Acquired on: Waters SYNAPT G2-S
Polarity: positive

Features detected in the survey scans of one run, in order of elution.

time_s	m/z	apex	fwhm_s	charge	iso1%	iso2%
323	219.051	1.1e3	27	-	-	-
324	261.129	1.5e3	11	-	-	-
331	239.146	5.4e2	9	-	-	-
334	171.143	6.6e2	3	-	-	-
336	200.140	6.0e2	3	-	-	-
336	284.295	5.5e2	8	-	-	-
343	194.113	6.5e2	8	-	-	-
350	305.157	9.4e2	7	-	-	-
351	141.952	1.0e3	22	-	-	-
353	283.174	5.4e2	7	-	-	-
354	195.907	5.3e2	6	-	-	-
366	141.952	1.0e3	73	-	-	-
371	231.119	6.0e2	12	-	-	-
372	327.202	1.3e3	7	1	25	-
372	231.117	5.2e2	17	-	-	-
373	349.186	8.7e2	5	1	33	-
375	84.953	1.7e3	24	-	-	-
383	200.141	5.5e2	13	-	-	-
386	213.106	2.5e3	12	1	13	-
389	371.233	1.4e3	6	1	24	-
389	393.214	1.2e3	6	-	-	-
389	388.258	7.2e2	6	-	-	-
392	174.179	5.2e2	11	-	-	-
398	300.200	7.0e2	6	-	-	-
398	199.146	5.6e2	10	-	-	-
399	215.122	1.5e4	13	1	10	2
399	277.095	1.2e3	10	-	-	-
399	102.007	5.7e2	10	-	-	-
400	231.096	5.6e2	6	-	-	-
402	214.913	6.1e2	12	-	-	-
405	432.288	1.1e3	4	-	-	-
406	415.261	1.6e3	4	1	14	-
406	437.243	9.0e2	6	-	-	-
406	453.221	5.5e2	5	-	-	-
406	130.960	5.2e2	9	-	-	-
408	151.916	5.2e2	6	-	-	-
411	190.930	5.3e2	18	-	-	-
418	476.317	1.4e3	4	1	33	-
418	459.286	8.8e2	4	-	-	-
418	481.271	7.6e2	5	-	-	-
418	245.134	5.2e2	7	-	-	-
419	459.292	7.9e2	8	-	-	-
419	504.346	5.6e2	4	-	-	-
421	200.141	6.9e2	20	-	-	-
422	157.078	6.6e2	5	-	-	-
422	195.907	6.2e2	49	-	-	-
423	104.002	6.4e2	17	-	-	-
427	520.344	1.3e3	5	-	-	-
427	284.294	6.3e2	27	-	-	-
434	564.373	1.6e3	5	1	28	-
435	569.330	6.3e2	5	-	-	-
435	229.138	5.8e2	12	-	-	-
437	141.952	1.0e3	51	-	-	-
438	192.155	7.5e2	6	-	-	-
442	213.106	5.4e2	14	-	-	-
445	652.431	5.8e2	4	-	-	-
452	287.146	8.4e2	15	-	-	-
457	182.185	7.2e3	7	-	-	-
458	271.150	5.5e3	11	-	-	-
458	217.101	1.4e3	8	-	-	-
458	194.112	5.4e2	48	-	-	-
460	273.166	3.7e4	12	1	10	2
460	289.140	1.3e3	8	-	-	-
460	335.140	1.2e3	14	-	-	-
460	251.183	8.9e2	7	-	-	-
463	239.086	2.0e4	9	1	10	2
463	217.103	8.3e3	9	1	14	-
463	173.075	6.0e3	9	1	13	-
463	155.064	3.7e3	10	-	-	-
463	111.037	1.4e3	9	-	-	-
463	199.092	6.8e2	9	-	-	-
467	158.185	8.6e2	14	-	-	-
469	229.138	9.4e3	15	1	10	-
469	243.118	1.1e3	9	-	-	-
473	836.094	7.6e2	14	-	-	-
477	211.091	6.5e2	7	-	-	-
480	227.056	7.2e2	5	-	-	-
483	185.110	4.4e3	6	1	14	-
484	104.063	6.5e2	11	-	-	-
487	257.134	1.1e4	8	1	13	-
487	236.165	2.1e3	20	-	-	-
487	141.953	6.3e2	15	-	-	-
488	271.115	5.2e2	11	-	-	-
493	177.122	1.4e3	8	-	-	-
493	309.227	9.8e2	10	-	-	-
493	347.188	5.9e2	9	-	-	-
493	214.914	5.8e2	46	-	-	-
495	331.211	7.9e3	9	1	18	-
496	255.118	3.1e3	7	-	-	-
496	194.113	6.4e2	15	-	-	-
499	179.101	7.0e2	6	-	-	-
500	329.195	2.0e3	9	-	-	-
502	171.144	1.2e3	8	-	-	-
504	233.076	1.5e4	7	1	14	-
504	149.054	7.6e3	6	-	-	-
504	105.026	2.1e3	7	-	-	-
504	161.091	1.8e3	8	-	-	-
506	280.096	1.5e3	73	1	20	-
506	118.059	6.6e2	8	-	-	-
509	137.981	2.0e3	154	-	-	-
